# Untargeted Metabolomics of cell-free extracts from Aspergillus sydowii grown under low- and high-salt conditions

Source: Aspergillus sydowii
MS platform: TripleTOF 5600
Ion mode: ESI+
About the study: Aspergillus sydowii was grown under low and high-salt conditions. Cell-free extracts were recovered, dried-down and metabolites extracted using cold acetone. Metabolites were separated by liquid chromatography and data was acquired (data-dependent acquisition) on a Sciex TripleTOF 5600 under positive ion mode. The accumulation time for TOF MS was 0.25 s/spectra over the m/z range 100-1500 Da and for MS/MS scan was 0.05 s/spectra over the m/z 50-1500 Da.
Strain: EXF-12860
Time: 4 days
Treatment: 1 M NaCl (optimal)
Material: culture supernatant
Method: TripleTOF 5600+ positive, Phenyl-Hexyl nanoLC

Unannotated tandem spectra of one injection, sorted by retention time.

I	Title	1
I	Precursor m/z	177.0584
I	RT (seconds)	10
m/z (Th), norm. int.
61.0269, 255
84.9560, 346
89.0558, 999
130.9951, 415
END

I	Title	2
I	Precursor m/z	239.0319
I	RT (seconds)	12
m/z (Th), norm. int.
102.1227, 999
END

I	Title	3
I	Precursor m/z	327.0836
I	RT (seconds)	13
m/z (Th), norm. int.
234.8953, 105
239.0230, 999
239.1513, 113
257.0330, 86
269.0324, 127
END

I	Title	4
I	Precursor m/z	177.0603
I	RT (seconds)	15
m/z (Th), norm. int.
61.0307, 260
84.9608, 279
89.0607, 999
131.0019, 341
177.0630, 197
END

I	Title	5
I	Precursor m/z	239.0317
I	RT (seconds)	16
m/z (Th), norm. int.
102.1236, 999
END

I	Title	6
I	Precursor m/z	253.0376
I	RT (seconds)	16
m/z (Th), norm. int.
98.9763, 226
118.9202, 59
136.0620, 155
136.9298, 883
137.0638, 202
155.0816, 75
161.0107, 143
162.9803, 50
164.9788, 233
171.0501, 44
194.8594, 194
194.8877, 169
194.9715, 999
197.1183, 100
206.8850, 321
207.0158, 317
207.0450, 80
207.0740, 104
212.9817, 72
216.8700, 306
217.0400, 75
234.9030, 64
END

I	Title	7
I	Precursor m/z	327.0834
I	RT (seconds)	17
m/z (Th), norm. int.
193.0257, 49
234.9067, 54
239.0332, 999
239.1613, 112
257.0413, 110
269.0430, 100
END

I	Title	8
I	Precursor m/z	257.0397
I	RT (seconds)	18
m/z (Th), norm. int.
80.9446, 78
84.9569, 77
98.9682, 73
136.9234, 149
152.9403, 78
158.9877, 119
164.9715, 626
168.9676, 97
173.0059, 102
174.8693, 66
196.9447, 87
198.8474, 78
198.9591, 186
210.8427, 211
210.9832, 66
211.0069, 167
215.0168, 80
220.8721, 569
238.8723, 247
238.9568, 87
239.0218, 999
257.0433, 467
END

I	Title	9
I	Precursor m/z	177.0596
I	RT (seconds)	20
m/z (Th), norm. int.
61.0305, 237
84.9604, 250
89.0604, 999
131.0011, 309
177.0626, 205
END

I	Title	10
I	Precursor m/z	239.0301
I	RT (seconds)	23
m/z (Th), norm. int.
102.1227, 999
END

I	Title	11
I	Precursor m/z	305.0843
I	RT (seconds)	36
m/z (Th), norm. int.
142.9494, 50
155.0793, 77
156.9799, 61
170.9968, 52
173.0117, 54
187.0269, 50
189.1277, 70
201.0048, 77
207.0718, 59
213.0191, 457
217.0040, 75
217.0349, 34
217.0677, 193
220.8856, 39
223.0372, 53
229.0039, 51
231.0304, 37
247.0117, 150
258.9895, 153
259.0129, 90
259.0699, 68
305.0844, 999
END

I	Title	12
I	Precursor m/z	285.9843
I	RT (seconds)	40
m/z (Th), norm. int.
132.0643, 44
132.1017, 72
155.0817, 79
156.9804, 72
169.9060, 68
170.0121, 46
171.0793, 57
185.9009, 160
187.0248, 45
197.9024, 44
197.9380, 90
198.1257, 90
198.9461, 79
212.9248, 132
239.0344, 250
240.0358, 999
240.9568, 167
241.9605, 80
242.0360, 50
244.9746, 54
258.0443, 58
285.9829, 60
END

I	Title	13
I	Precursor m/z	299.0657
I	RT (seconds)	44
m/z (Th), norm. int.
136.9306, 139
155.0798, 56
187.0007, 76
194.9722, 208
196.9532, 40
216.8722, 61
234.9072, 79
239.0333, 99
240.9792, 67
241.0475, 134
253.0492, 712
257.2421, 43
267.0188, 44
271.0611, 42
281.0495, 135
283.0489, 999
END

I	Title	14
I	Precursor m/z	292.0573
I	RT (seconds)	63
m/z (Th), norm. int.
136.9319, 113
137.0459, 90
158.0380, 88
158.9754, 584
159.9431, 110
160.9910, 186
175.9687, 80
188.0109, 633
188.9843, 999
190.0292, 101
197.9930, 127
204.0035, 219
210.1120, 72
234.0208, 995
234.0458, 255
245.8839, 94
245.9742, 125
246.0594, 78
250.8818, 143
252.0236, 95
274.1424, 99
275.1298, 149
END

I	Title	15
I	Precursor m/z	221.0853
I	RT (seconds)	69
m/z (Th), norm. int.
57.0725, 46
107.0480, 27
111.0792, 50
121.0644, 25
128.9853, 30
133.0995, 34
137.0956, 64
151.0736, 30
153.0905, 76
161.0946, 34
165.0902, 215
174.9894, 40
175.0222, 57
175.0899, 22
175.1138, 23
175.1474, 136
193.0970, 60
193.1569, 369
203.1446, 70
203.1784, 59
206.1618, 105
221.0882, 999
END

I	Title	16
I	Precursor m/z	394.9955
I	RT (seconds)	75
m/z (Th), norm. int.
136.9335, 91
142.9452, 43
155.0792, 338
220.9221, 62
222.9690, 45
239.0312, 107
240.9250, 99
240.9802, 198
241.0418, 81
291.0044, 999
295.0281, 113
296.9482, 48
297.0200, 681
302.9822, 57
306.9661, 62
306.9799, 121
309.0145, 105
315.0351, 47
337.1346, 63
348.9800, 52
377.0520, 79
394.9933, 383
END

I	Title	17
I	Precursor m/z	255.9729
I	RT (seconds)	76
m/z (Th), norm. int.
153.9083, 205
155.0857, 78
158.0949, 65
158.1045, 101
168.9505, 75
169.9080, 408
182.9088, 91
185.8998, 999
196.9290, 63
197.8949, 85
197.9364, 471
198.0453, 69
198.1288, 63
209.9350, 758
210.0034, 107
210.0503, 78
210.9438, 422
211.9539, 471
214.9402, 79
227.9435, 84
238.1121, 76
255.9743, 261
END

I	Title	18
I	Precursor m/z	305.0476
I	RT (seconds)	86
m/z (Th), norm. int.
155.0804, 112
170.9977, 192
189.1254, 481
203.1450, 129
207.0779, 373
213.0134, 123
213.0213, 198
217.0589, 898
217.1546, 175
235.0619, 121
245.0836, 318
247.0140, 124
247.0727, 151
258.9175, 136
258.9589, 127
259.0103, 163
259.0378, 254
259.0629, 999
263.0996, 265
286.9801, 115
287.0281, 153
287.1012, 449
END

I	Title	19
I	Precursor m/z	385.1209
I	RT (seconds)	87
m/z (Th), norm. int.
147.0655, 127
193.0278, 52
207.0354, 114
209.0020, 59
221.0879, 82
230.9874, 44
231.0689, 89
239.0331, 999
257.0392, 87
281.0507, 785
293.0084, 43
293.0246, 57
295.0610, 72
295.0915, 66
295.1116, 83
297.0130, 76
297.0455, 81
339.0446, 44
END

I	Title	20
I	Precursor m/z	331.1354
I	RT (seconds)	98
m/z (Th), norm. int.
113.0597, 60
155.0784, 75
177.0630, 382
239.0336, 999
243.2351, 53
257.0440, 115
266.9181, 45
285.1483, 63
313.0246, 48
END

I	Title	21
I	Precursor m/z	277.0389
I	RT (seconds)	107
m/z (Th), norm. int.
84.9609, 72
142.9399, 49
143.0014, 261
157.0426, 64
160.9529, 167
173.0115, 999
188.9849, 564
191.0239, 113
217.0596, 42
218.9277, 42
219.0576, 54
230.9998, 180
231.0536, 150
235.1698, 57
277.0415, 52
END

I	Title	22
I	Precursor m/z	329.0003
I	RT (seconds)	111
m/z (Th), norm. int.
98.9848, 341
136.9321, 233
155.0808, 255
167.0300, 485
174.9925, 278
176.9895, 173
185.0437, 217
193.0276, 118
194.9741, 137
223.0630, 123
224.9875, 427
229.2149, 137
237.0476, 143
239.0344, 247
240.9273, 173
240.9773, 194
241.0473, 392
251.0017, 156
271.0289, 149
271.2623, 999
283.0216, 166
283.0597, 560
END

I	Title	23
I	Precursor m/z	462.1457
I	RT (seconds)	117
m/z (Th), norm. int.
147.0613, 48
306.9855, 75
307.9839, 58
341.0186, 999
429.0723, 151
429.0925, 391
445.1064, 95
445.1390, 45
END

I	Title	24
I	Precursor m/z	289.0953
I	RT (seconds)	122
m/z (Th), norm. int.
84.9618, 99
89.0608, 145
143.0025, 451
155.0829, 116
173.0123, 999
191.0236, 80
197.0467, 78
201.0001, 66
201.0397, 83
201.1202, 66
214.9111, 72
225.0582, 70
231.0524, 181
231.0848, 71
242.9570, 131
243.0235, 250
243.0744, 94
243.2285, 76
261.0898, 87
271.1320, 77
271.2473, 84
289.0917, 555
END

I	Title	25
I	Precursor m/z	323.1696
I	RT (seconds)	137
m/z (Th), norm. int.
155.0798, 323
158.9734, 79
159.9745, 40
169.0966, 999
188.0145, 51
188.9845, 179
189.0168, 82
189.9856, 172
234.0157, 64
234.9085, 84
234.9854, 106
234.9982, 45
235.0210, 162
235.0406, 41
235.1698, 98
277.0202, 151
305.1617, 40
END

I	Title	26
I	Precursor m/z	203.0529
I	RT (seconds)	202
m/z (Th), norm. int.
86.9930, 54
115.1133, 68
129.0025, 311
156.9653, 52
157.0340, 999
157.0968, 341
161.0945, 46
175.0451, 94
184.9893, 64
203.0554, 91
END

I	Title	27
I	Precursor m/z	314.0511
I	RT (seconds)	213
m/z (Th), norm. int.
139.0844, 119
209.9311, 123
212.0226, 124
223.0639, 123
225.0286, 104
225.9873, 81
225.9997, 85
226.0570, 81
227.0073, 133
241.0278, 98
249.9988, 200
251.0089, 130
252.0190, 215
254.0359, 156
255.0032, 222
256.0131, 273
268.0153, 574
268.0477, 305
269.0202, 999
270.0261, 114
296.0102, 760
314.0537, 509
END

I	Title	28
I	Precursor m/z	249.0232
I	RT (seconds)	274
m/z (Th), norm. int.
129.0018, 87
137.0588, 354
143.0047, 97
144.9778, 174
157.0341, 999
160.9665, 71
160.9825, 109
161.0128, 147
161.0970, 345
162.9552, 104
173.0113, 116
175.0434, 185
176.1209, 89
184.9858, 126
188.9908, 67
189.9901, 70
190.9840, 475
191.0791, 170
203.0130, 305
203.0755, 484
204.0019, 70
231.2012, 95
END

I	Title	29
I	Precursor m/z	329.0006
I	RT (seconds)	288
m/z (Th), norm. int.
98.9845, 242
136.9276, 110
174.9918, 352
176.9881, 133
223.0443, 99
224.9838, 199
229.2166, 80
236.8498, 81
237.0671, 102
240.9277, 86
240.9538, 138
241.0969, 86
241.2527, 103
251.0028, 132
252.9935, 295
270.9412, 82
271.2649, 999
283.0558, 354
283.1049, 140
311.0163, 127
311.0691, 88
311.1268, 117
END

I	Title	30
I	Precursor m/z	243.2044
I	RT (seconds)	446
m/z (Th), norm. int.
57.0730, 72
71.0870, 97
140.9670, 107
153.0041, 93
155.0161, 87
155.1068, 135
155.1471, 63
155.9520, 56
166.8998, 76
168.9987, 107
173.0340, 58
183.0499, 391
185.0460, 101
185.0611, 63
187.1463, 82
196.9454, 79
197.0273, 999
201.0612, 448
201.1869, 105
201.9992, 148
215.0379, 74
243.2020, 100
END
